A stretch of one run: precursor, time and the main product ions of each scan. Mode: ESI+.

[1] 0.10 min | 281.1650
93.034 (2.7%)
94.035 (3.0%)
121.026 (2.7%)
122.033 (3.4%)
149.022 (48.1%)
150.026 (74.4%)
151.028 (100.0%)
205.081 (3.0%)
206.090 (11.8%)
207.090 (18.1%)

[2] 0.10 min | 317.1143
88.111 (3.1%)
98.975 (14.4%)
128.952 (2.5%)
197.091 (12.5%)
236.208 (3.4%)
256.966 (49.3%)
282.267 (5.6%)
300.220 (1.9%)
300.279 (5.8%)
317.115 (100.0%)

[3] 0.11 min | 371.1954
59.062 (100.0%)
88.115 (4.9%)
128.952 (7.9%)
129.056 (21.8%)
179.086 (7.0%)
241.185 (16.2%)
268.973 (11.4%)
268.998 (8.6%)
311.021 (12.3%)
354.371 (6.6%)

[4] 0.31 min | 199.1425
54.986 (5.7%)
97.988 (4.6%)
98.973 (100.0%)
116.944 (5.4%)
139.997 (19.5%)
157.091 (9.2%)
157.970 (30.3%)
158.008 (56.4%)
180.972 (10.0%)
181.021 (5.7%)

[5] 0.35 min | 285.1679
71.036 (31.3%)
88.061 (23.6%)
110.067 (23.2%)
142.083 (11.9%)
153.036 (58.2%)
153.054 (12.8%)
156.071 (24.2%)
177.038 (68.8%)
179.034 (100.0%)
267.103 (11.8%)

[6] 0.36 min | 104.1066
56.052 (0.8%)
58.066 (38.6%)
59.073 (3.6%)
59.900 (0.7%)
60.082 (52.2%)
104.105 (100.0%)

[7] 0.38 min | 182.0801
77.042 (12.9%)
91.055 (71.9%)
95.049 (28.0%)
119.048 (58.5%)
120.965 (20.6%)
123.046 (41.9%)
136.076 (100.0%)
147.047 (26.8%)
165.052 (73.0%)
182.082 (48.0%)

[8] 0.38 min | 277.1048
96.921 (0.9%)
112.895 (51.2%)
136.940 (3.0%)
277.105 (100.0%)

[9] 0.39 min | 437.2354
112.895 (81.1%)
114.892 (100.0%)
116.891 (42.0%)
136.942 (44.1%)
166.949 (40.6%)
272.821 (44.1%)
278.902 (82.3%)
294.877 (55.4%)
308.847 (41.4%)
354.882 (42.8%)

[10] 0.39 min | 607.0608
112.894 (23.9%)
114.893 (23.7%)
270.829 (24.1%)
292.875 (38.0%)
294.874 (24.0%)
310.847 (35.2%)
312.846 (26.1%)
334.893 (18.3%)
410.813 (24.8%)
508.789 (100.0%)

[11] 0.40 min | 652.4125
112.894 (32.1%)
284.808 (30.0%)
292.876 (100.0%)
308.848 (40.9%)
316.924 (24.6%)
358.739 (33.8%)
456.885 (30.6%)
472.856 (41.1%)
554.697 (88.0%)
554.858 (66.3%)

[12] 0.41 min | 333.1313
136.939 (100.0%)
234.917 (61.0%)
333.133 (47.9%)

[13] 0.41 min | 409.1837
112.895 (9.1%)
114.892 (18.3%)
136.940 (7.0%)
138.938 (1.8%)
210.873 (3.5%)
212.870 (10.1%)
234.916 (2.9%)
308.852 (5.1%)
310.848 (42.7%)
409.184 (100.0%)

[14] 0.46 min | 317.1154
136.940 (100.0%)
218.943 (53.7%)
234.916 (23.3%)
317.114 (54.4%)

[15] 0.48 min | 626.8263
136.938 (14.9%)
234.917 (58.6%)
251.028 (32.0%)
332.894 (100.0%)
425.155 (17.0%)
528.840 (28.7%)
528.860 (60.7%)
566.748 (17.8%)
566.785 (14.2%)
626.824 (51.1%)

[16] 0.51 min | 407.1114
112.893 (18.0%)
136.976 (26.3%)
180.967 (15.2%)
269.131 (24.3%)
308.846 (28.2%)
389.198 (15.1%)
390.190 (75.6%)
390.244 (15.1%)
390.264 (21.4%)
407.108 (100.0%)

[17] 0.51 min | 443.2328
278.956 (0.9%)
313.098 (0.8%)
360.941 (1.0%)
360.962 (1.0%)
386.162 (1.5%)
398.941 (0.9%)
399.166 (2.3%)
402.165 (1.5%)
415.205 (15.1%)
443.228 (100.0%)

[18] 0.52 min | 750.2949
364.119 (100.0%)
425.136 (26.2%)
750.289 (23.5%)

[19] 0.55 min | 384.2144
59.062 (19.6%)
254.095 (2.5%)
288.951 (3.1%)
302.145 (4.3%)
325.143 (1.6%)
349.269 (1.7%)
367.207 (1.7%)
367.248 (1.7%)
367.276 (7.9%)
384.217 (100.0%)

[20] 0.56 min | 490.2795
104.107 (100.0%)
115.088 (2.7%)
123.083 (2.2%)
348.144 (6.5%)
414.216 (44.4%)
414.246 (4.6%)
416.229 (16.7%)
430.150 (3.1%)
473.146 (4.4%)
473.249 (3.3%)

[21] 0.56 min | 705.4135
318.302 (21.9%)
319.306 (17.6%)
330.160 (8.6%)
376.260 (4.8%)
378.260 (3.1%)
414.216 (100.0%)
415.216 (3.5%)
426.138 (14.4%)
427.139 (25.0%)
705.422 (39.6%)

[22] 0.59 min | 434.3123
59.062 (12.6%)
119.086 (2.7%)
120.087 (1.8%)
135.081 (1.1%)
136.083 (0.8%)
283.144 (0.8%)
376.263 (2.4%)
417.216 (12.8%)
434.315 (100.0%)

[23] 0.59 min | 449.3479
74.097 (13.3%)
351.102 (0.5%)
376.261 (10.4%)
432.180 (1.1%)
432.209 (1.1%)
449.350 (100.0%)

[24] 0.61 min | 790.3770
414.217 (100.0%)
415.221 (98.9%)
605.552 (2.2%)

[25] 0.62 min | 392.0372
149.022 (32.3%)
150.026 (11.4%)
207.167 (11.1%)
279.166 (5.7%)
292.195 (5.9%)
308.194 (6.0%)
318.293 (15.3%)
357.233 (11.4%)
375.248 (34.5%)
376.263 (100.0%)

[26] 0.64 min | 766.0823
376.270 (30.9%)
398.229 (26.5%)
414.222 (62.2%)
414.234 (27.0%)
453.159 (59.4%)
453.179 (92.3%)
454.174 (100.0%)
661.896 (27.3%)
703.834 (21.1%)
749.492 (36.4%)

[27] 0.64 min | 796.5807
376.259 (27.3%)
398.241 (2.8%)
409.169 (2.0%)
410.160 (1.6%)
414.206 (1.5%)
421.317 (100.0%)
453.167 (1.1%)
454.151 (1.0%)
796.576 (18.9%)

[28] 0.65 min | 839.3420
88.112 (1.5%)
425.137 (28.0%)
453.169 (100.0%)
463.365 (53.1%)
464.368 (65.2%)
839.345 (24.8%)

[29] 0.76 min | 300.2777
58.067 (18.1%)
140.143 (19.7%)
209.152 (6.8%)
235.166 (7.2%)
261.183 (2.0%)
263.734 (5.6%)
265.219 (2.2%)
275.200 (2.8%)
283.229 (1.8%)
300.279 (100.0%)

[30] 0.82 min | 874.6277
348.291 (1.2%)
460.412 (100.0%)
689.648 (33.6%)
874.634 (64.4%)

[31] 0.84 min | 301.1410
58.068 (16.8%)
140.143 (14.5%)
141.146 (5.5%)
209.151 (5.4%)
210.154 (2.4%)
235.167 (4.8%)
236.171 (2.7%)
240.232 (17.0%)
264.235 (5.9%)
301.141 (100.0%)

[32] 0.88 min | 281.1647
121.028 (6.1%)
122.030 (4.7%)
123.031 (3.9%)
149.023 (53.7%)
150.025 (74.4%)
151.027 (100.0%)
189.160 (3.8%)
206.089 (8.4%)
207.092 (25.2%)
281.167 (33.9%)

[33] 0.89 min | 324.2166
59.063 (12.2%)
149.023 (73.3%)
205.088 (41.7%)
230.249 (100.0%)
264.166 (12.1%)
279.165 (39.9%)
279.193 (29.1%)
282.172 (25.0%)
307.183 (39.1%)
307.195 (17.9%)

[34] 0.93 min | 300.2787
58.067 (16.7%)
140.141 (16.7%)
209.150 (5.6%)
235.164 (6.4%)
263.732 (5.2%)
265.219 (1.6%)
275.200 (2.5%)
283.178 (3.1%)
283.226 (1.6%)
300.277 (100.0%)

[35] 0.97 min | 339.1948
58.067 (6.7%)
140.141 (15.9%)
149.057 (6.5%)
158.993 (7.8%)
219.021 (6.5%)
256.961 (18.2%)
278.948 (7.4%)
321.245 (9.5%)
321.281 (11.1%)
339.198 (100.0%)

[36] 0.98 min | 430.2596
88.113 (45.7%)
269.265 (11.2%)
333.310 (11.9%)
350.348 (4.3%)
369.981 (4.4%)
372.339 (6.6%)
413.225 (5.2%)
413.259 (6.9%)
413.318 (8.1%)
430.255 (100.0%)

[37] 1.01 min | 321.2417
109.104 (2.2%)
123.086 (1.7%)
147.114 (1.9%)
149.030 (1.9%)
238.149 (1.5%)
239.131 (4.4%)
303.242 (6.8%)
303.257 (2.7%)
304.226 (3.6%)
321.241 (100.0%)

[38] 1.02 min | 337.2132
58.890 (2.5%)
59.062 (100.0%)
179.104 (2.9%)
216.951 (2.5%)
277.209 (3.6%)
279.089 (3.6%)
279.102 (6.9%)
291.137 (2.9%)
319.182 (3.1%)
337.210 (79.6%)

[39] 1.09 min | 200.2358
54.986 (6.2%)
57.073 (3.1%)
71.952 (4.9%)
98.976 (100.0%)
116.990 (2.6%)
140.002 (21.4%)
141.064 (2.7%)
158.995 (10.1%)
159.032 (12.3%)
200.238 (69.0%)

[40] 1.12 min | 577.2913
59.064 (7.4%)
234.196 (5.8%)
277.224 (6.1%)
278.218 (5.8%)
447.270 (3.5%)
448.263 (10.2%)
456.960 (3.9%)
559.383 (5.2%)
560.387 (34.4%)
577.292 (100.0%)

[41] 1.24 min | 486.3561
59.062 (0.7%)
88.113 (28.1%)
299.151 (1.1%)
391.308 (1.3%)
399.241 (0.9%)
399.258 (1.1%)
399.271 (1.0%)
427.226 (10.2%)
451.387 (1.1%)
486.358 (100.0%)

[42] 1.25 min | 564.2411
133.067 (6.3%)
279.127 (7.8%)
367.197 (12.1%)
413.193 (20.5%)
484.401 (10.5%)
503.190 (100.0%)
521.202 (8.5%)
521.227 (5.7%)
546.941 (10.9%)
547.280 (13.4%)

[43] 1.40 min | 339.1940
121.024 (10.5%)
149.058 (17.2%)
149.096 (6.6%)
189.124 (7.4%)
256.967 (7.5%)
267.149 (5.4%)
283.143 (10.8%)
321.182 (10.4%)
321.276 (8.5%)
339.199 (100.0%)

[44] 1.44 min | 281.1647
121.029 (3.5%)
122.033 (3.9%)
149.023 (52.4%)
150.026 (83.6%)
151.028 (100.0%)
203.058 (2.9%)
206.090 (8.0%)
207.094 (12.9%)
248.982 (2.5%)
281.164 (36.0%)

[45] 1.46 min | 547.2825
59.063 (8.4%)
133.085 (2.4%)
184.073 (11.0%)
185.075 (3.0%)
291.233 (3.9%)
292.249 (2.4%)
403.230 (3.3%)
404.239 (4.6%)
530.375 (31.9%)
547.285 (100.0%)

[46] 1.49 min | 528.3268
191.146 (5.1%)
339.292 (5.3%)
356.294 (5.5%)
365.274 (5.5%)
383.154 (2.8%)
387.248 (4.1%)
387.289 (100.0%)
485.243 (6.0%)
510.304 (11.9%)
511.305 (3.6%)

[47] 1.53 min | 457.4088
59.066 (1.5%)
88.114 (1.7%)
229.121 (6.0%)
229.142 (2.0%)
296.296 (100.0%)
314.283 (6.2%)
315.280 (1.6%)
399.359 (59.1%)

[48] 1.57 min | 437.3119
217.054 (5.0%)
261.042 (12.5%)
316.992 (3.3%)
317.183 (3.3%)
339.293 (2.6%)
377.082 (2.7%)
377.128 (38.8%)
377.158 (2.7%)
378.133 (4.5%)
437.314 (100.0%)

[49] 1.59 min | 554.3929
104.107 (2.0%)
184.072 (10.8%)
478.332 (6.0%)
496.342 (100.0%)
554.394 (16.3%)

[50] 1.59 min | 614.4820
133.085 (2.3%)
177.110 (1.4%)
256.267 (0.8%)
335.125 (2.7%)
336.123 (3.7%)
336.268 (1.8%)
415.257 (1.8%)
496.346 (1.3%)
597.456 (13.5%)
614.487 (100.0%)

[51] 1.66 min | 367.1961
88.112 (15.1%)
89.116 (5.6%)
149.023 (0.6%)
149.061 (0.6%)
179.038 (0.6%)
191.036 (1.0%)
219.071 (1.0%)
231.067 (1.0%)
322.307 (0.9%)
367.194 (100.0%)

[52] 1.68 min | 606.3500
145.068 (1.8%)
147.047 (10.9%)
191.073 (4.9%)
221.082 (1.9%)
279.126 (1.6%)
311.294 (2.0%)
367.188 (1.8%)
409.224 (15.2%)
571.317 (3.3%)
606.353 (100.0%)

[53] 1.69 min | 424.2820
85.028 (3.3%)
89.060 (6.0%)
133.086 (7.9%)
151.094 (3.3%)
155.009 (27.0%)
239.148 (38.5%)
253.250 (8.8%)
407.258 (100.0%)
407.336 (61.4%)
424.282 (51.5%)

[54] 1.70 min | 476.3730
85.029 (1.0%)
95.085 (0.7%)
121.101 (0.7%)
313.276 (3.8%)
415.225 (5.1%)
433.233 (26.3%)
441.335 (1.3%)
459.274 (4.9%)
474.851 (1.2%)
476.375 (100.0%)

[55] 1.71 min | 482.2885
282.284 (1.6%)
283.174 (1.8%)
339.291 (6.0%)
340.292 (5.3%)
341.271 (100.0%)
464.308 (1.0%)
465.382 (8.4%)
482.295 (57.5%)

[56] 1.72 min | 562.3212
145.068 (2.6%)
147.047 (8.9%)
189.094 (2.3%)
191.074 (2.0%)
365.203 (14.1%)
502.282 (2.3%)
503.236 (3.5%)
503.258 (2.0%)
527.291 (3.8%)
562.321 (100.0%)

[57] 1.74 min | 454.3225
62.061 (1.1%)
155.010 (1.8%)
216.065 (1.6%)
282.279 (7.2%)
313.274 (100.0%)
393.239 (7.8%)
436.283 (33.6%)

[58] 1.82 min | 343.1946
88.116 (0.8%)
165.024 (2.2%)
193.051 (1.9%)
282.280 (20.1%)
301.145 (2.4%)
302.144 (12.8%)
325.184 (1.7%)
325.278 (1.5%)
326.306 (5.5%)
343.195 (100.0%)

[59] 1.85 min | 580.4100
104.107 (1.7%)
184.073 (8.6%)
284.298 (2.5%)
301.139 (16.3%)
302.145 (14.7%)
302.304 (7.4%)
504.348 (4.7%)
522.355 (100.0%)
537.257 (2.6%)
580.410 (17.1%)

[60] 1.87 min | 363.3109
77.041 (6.9%)
152.064 (4.1%)
153.068 (6.2%)
195.125 (7.8%)
233.030 (6.8%)
251.049 (100.0%)
303.220 (44.6%)
328.253 (8.1%)
345.288 (8.3%)
345.310 (4.2%)

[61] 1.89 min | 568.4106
104.108 (1.6%)
184.073 (13.0%)
492.347 (5.5%)
510.358 (100.0%)
568.411 (15.6%)

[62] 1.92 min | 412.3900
59.062 (100.0%)
228.267 (9.8%)
377.257 (19.0%)
395.238 (13.0%)
395.307 (6.5%)
395.330 (13.0%)
395.388 (19.4%)

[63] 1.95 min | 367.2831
88.113 (35.7%)
89.117 (13.3%)
135.079 (4.1%)
149.059 (8.4%)
161.091 (2.1%)
203.143 (14.6%)
245.154 (6.7%)
322.298 (2.9%)
322.315 (5.2%)
367.284 (100.0%)

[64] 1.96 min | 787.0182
104.111 (1.7%)
473.267 (19.9%)
510.381 (1.1%)
532.339 (100.0%)
548.328 (1.1%)
787.014 (23.1%)

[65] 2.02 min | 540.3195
104.107 (12.8%)
228.269 (13.1%)
262.079 (4.5%)
473.263 (11.7%)
480.244 (5.2%)
482.363 (100.0%)
489.232 (5.9%)
523.423 (9.9%)
532.337 (42.5%)
540.323 (97.9%)

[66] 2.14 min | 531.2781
119.085 (22.7%)
133.066 (6.9%)
263.130 (4.3%)
307.119 (2.8%)
397.204 (6.9%)
411.173 (5.0%)
471.297 (3.1%)
472.287 (9.8%)
513.302 (2.7%)
531.277 (100.0%)

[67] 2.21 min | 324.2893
149.024 (37.2%)
191.180 (3.4%)
205.085 (9.6%)
279.161 (29.8%)
282.188 (7.9%)
289.168 (11.9%)
289.253 (5.2%)
307.225 (4.0%)
307.258 (9.1%)
324.288 (100.0%)

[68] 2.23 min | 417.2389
59.062 (48.1%)
279.215 (36.9%)
295.191 (87.0%)
296.197 (53.9%)
297.197 (100.0%)
298.291 (28.6%)
335.133 (40.5%)
353.329 (50.2%)
357.213 (78.3%)
399.327 (93.8%)

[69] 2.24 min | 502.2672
133.083 (0.9%)
161.962 (1.1%)
441.207 (22.0%)
459.214 (0.9%)
459.245 (6.5%)
485.298 (1.6%)
485.334 (2.6%)
485.356 (3.9%)
485.385 (1.2%)
502.271 (100.0%)

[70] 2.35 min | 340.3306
59.062 (21.8%)
203.179 (3.3%)
282.280 (100.0%)
292.273 (2.3%)
305.182 (2.2%)
312.343 (2.1%)
313.325 (2.6%)
322.331 (2.6%)
323.193 (4.1%)
323.298 (9.2%)

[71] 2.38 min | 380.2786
60.084 (5.0%)
102.128 (100.0%)
149.023 (4.9%)
195.120 (5.8%)
205.084 (4.6%)
251.049 (17.6%)
279.155 (8.6%)
321.222 (8.3%)
338.963 (5.9%)
380.279 (50.4%)

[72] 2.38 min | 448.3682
59.063 (43.0%)
85.110 (4.5%)
88.108 (9.2%)
170.123 (6.4%)
236.096 (7.6%)
285.279 (24.9%)
367.363 (37.7%)
413.299 (30.0%)
413.317 (100.0%)
431.317 (20.4%)

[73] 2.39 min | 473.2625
59.065 (36.2%)
60.083 (8.3%)
85.033 (14.8%)
164.128 (10.3%)
295.197 (32.1%)
413.272 (16.3%)
417.246 (21.8%)
456.311 (17.1%)
456.366 (25.7%)
473.258 (100.0%)

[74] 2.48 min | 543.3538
379.254 (13.2%)
395.170 (30.3%)
483.190 (15.7%)
483.270 (7.5%)
485.304 (13.4%)
506.353 (9.2%)
508.443 (6.9%)
526.417 (9.3%)
526.456 (9.3%)
543.349 (100.0%)

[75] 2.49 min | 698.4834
184.078 (13.8%)
515.371 (41.0%)
524.370 (100.0%)
546.342 (13.2%)
594.138 (11.0%)
594.186 (27.5%)
638.167 (59.0%)
638.311 (39.9%)
639.362 (34.3%)
640.430 (34.3%)

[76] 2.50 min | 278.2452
115.072 (2.8%)
149.022 (44.1%)
158.012 (22.5%)
201.047 (2.2%)
205.087 (15.1%)
209.153 (2.2%)
243.116 (2.4%)
261.146 (1.8%)
261.243 (4.3%)
278.246 (100.0%)

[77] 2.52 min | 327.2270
98.985 (5.4%)
152.064 (1.6%)
174.990 (3.4%)
215.024 (3.1%)
251.002 (7.7%)
251.043 (3.1%)
282.287 (2.3%)
285.167 (1.7%)
310.278 (3.6%)
327.228 (100.0%)

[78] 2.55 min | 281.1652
121.031 (3.2%)
122.029 (3.0%)
123.033 (2.9%)
149.022 (56.6%)
150.026 (78.5%)
151.028 (100.0%)
205.082 (3.6%)
206.088 (6.9%)
207.096 (16.7%)
281.166 (23.1%)

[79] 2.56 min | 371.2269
59.063 (12.9%)
88.110 (2.2%)
129.058 (2.6%)
268.968 (2.8%)
311.194 (4.1%)
326.306 (13.5%)
336.293 (2.1%)
354.313 (2.2%)
354.354 (2.9%)
371.223 (100.0%)

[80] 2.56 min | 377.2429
160.987 (2.5%)
191.118 (2.4%)
217.045 (2.9%)
217.058 (3.2%)
256.965 (30.3%)
261.039 (2.1%)
261.057 (2.1%)
334.177 (2.4%)
336.181 (19.5%)
377.245 (100.0%)

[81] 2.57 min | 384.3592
59.062 (97.7%)
252.183 (17.1%)
301.132 (18.6%)
302.141 (80.0%)
324.329 (19.3%)
324.341 (24.2%)
325.328 (100.0%)
349.311 (76.7%)
366.367 (30.8%)
367.276 (15.4%)

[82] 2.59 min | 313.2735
59.063 (4.3%)
65.039 (3.3%)
83.085 (3.0%)
91.055 (82.3%)
121.028 (7.4%)
149.022 (100.0%)
181.081 (3.6%)
205.086 (24.1%)
268.279 (3.7%)
313.274 (30.9%)

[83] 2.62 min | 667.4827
133.085 (3.7%)
177.107 (1.6%)
221.132 (2.6%)
313.312 (3.3%)
345.322 (1.6%)
357.349 (3.2%)
503.440 (1.9%)
650.334 (1.9%)
658.964 (14.8%)
667.479 (100.0%)

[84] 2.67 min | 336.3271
55.056 (9.0%)
59.067 (12.4%)
83.052 (11.0%)
95.085 (15.8%)
113.060 (12.9%)
147.118 (9.8%)
149.025 (34.5%)
150.027 (29.7%)
301.162 (42.1%)
319.298 (100.0%)

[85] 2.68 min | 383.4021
58.072 (1.6%)
81.068 (2.4%)
161.138 (1.8%)
301.140 (39.5%)
323.214 (1.9%)
323.303 (3.0%)
324.326 (100.0%)
365.320 (3.5%)
366.339 (1.6%)
383.399 (83.4%)

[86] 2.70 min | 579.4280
89.061 (1.0%)
133.085 (1.4%)
300.328 (1.4%)
301.077 (2.2%)
301.141 (100.0%)
570.910 (6.5%)
579.430 (26.3%)

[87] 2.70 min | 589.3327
59.062 (7.2%)
453.148 (3.0%)
477.449 (2.0%)
527.215 (2.1%)
528.997 (3.2%)
529.180 (6.4%)
529.218 (11.1%)
529.327 (4.3%)
549.414 (4.4%)
589.329 (100.0%)

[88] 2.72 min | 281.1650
121.028 (3.7%)
122.032 (3.1%)
127.086 (2.9%)
149.022 (51.4%)
150.025 (85.6%)
151.027 (100.0%)
205.083 (5.3%)
206.089 (7.9%)
207.091 (21.0%)
281.165 (22.9%)

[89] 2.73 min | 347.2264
59.065 (9.9%)
98.985 (0.8%)
99.043 (1.6%)
128.957 (0.9%)
151.141 (3.0%)
163.143 (4.2%)
174.137 (2.2%)
302.990 (4.3%)
329.301 (10.5%)
347.227 (100.0%)

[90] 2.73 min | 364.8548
58.067 (14.9%)
140.142 (20.3%)
151.099 (6.6%)
226.178 (10.4%)
252.195 (8.5%)
253.101 (7.9%)
308.798 (10.8%)
338.304 (5.7%)
347.330 (33.7%)
364.854 (100.0%)

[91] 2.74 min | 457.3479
59.062 (6.2%)
198.997 (4.0%)
311.107 (2.0%)
323.217 (5.9%)
323.238 (3.4%)
325.267 (2.0%)
375.341 (7.3%)
397.238 (2.8%)
422.340 (4.0%)
457.346 (100.0%)

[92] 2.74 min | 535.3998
89.060 (5.1%)
133.084 (5.2%)
177.114 (6.5%)
256.297 (7.0%)
257.293 (4.2%)
394.341 (13.9%)
406.258 (6.6%)
526.890 (41.7%)
527.390 (3.2%)
535.403 (100.0%)

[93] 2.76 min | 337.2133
59.062 (100.0%)
123.117 (1.0%)
201.046 (1.4%)
279.094 (2.9%)
320.295 (2.1%)
337.216 (72.2%)

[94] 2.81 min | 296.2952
121.029 (2.8%)
149.022 (100.0%)
205.085 (19.2%)
279.159 (21.5%)
296.295 (11.6%)

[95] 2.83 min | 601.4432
59.061 (17.6%)
133.088 (27.1%)
177.102 (15.6%)
258.941 (12.6%)
505.269 (48.3%)
540.199 (54.5%)
541.232 (100.0%)
541.354 (36.4%)
542.234 (36.4%)
592.938 (19.0%)

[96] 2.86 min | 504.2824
140.148 (2.6%)
256.304 (3.9%)
364.852 (7.1%)
365.359 (4.4%)
443.206 (6.9%)
443.217 (3.8%)
443.240 (17.7%)
469.381 (2.0%)
477.428 (5.1%)
504.280 (100.0%)

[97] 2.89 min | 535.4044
256.301 (84.2%)
257.304 (100.0%)
526.885 (3.0%)
535.402 (14.5%)

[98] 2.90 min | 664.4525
184.072 (7.7%)
256.298 (11.4%)
495.270 (1.6%)
496.274 (2.4%)
523.415 (4.1%)
552.330 (3.4%)
602.257 (5.3%)
604.212 (2.7%)
604.236 (2.7%)
664.460 (100.0%)

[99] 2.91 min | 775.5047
184.076 (3.6%)
247.203 (4.2%)
291.226 (6.8%)
433.197 (4.2%)
594.118 (3.2%)
713.212 (10.7%)
715.362 (5.3%)
766.991 (100.0%)
767.512 (5.5%)
775.503 (97.4%)

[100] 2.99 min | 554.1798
207.030 (9.5%)
223.064 (21.8%)
266.999 (17.6%)
281.050 (17.8%)
355.070 (68.1%)
371.102 (100.0%)
519.140 (5.4%)
537.147 (11.6%)
537.437 (36.0%)
554.175 (39.3%)

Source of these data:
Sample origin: Mus musculus
Sample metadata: treatment: high-fat diet plus streptozotocin; strain: C57BL/6; material: dorsal root ganglia; time: 24 weeks of age
Dataset: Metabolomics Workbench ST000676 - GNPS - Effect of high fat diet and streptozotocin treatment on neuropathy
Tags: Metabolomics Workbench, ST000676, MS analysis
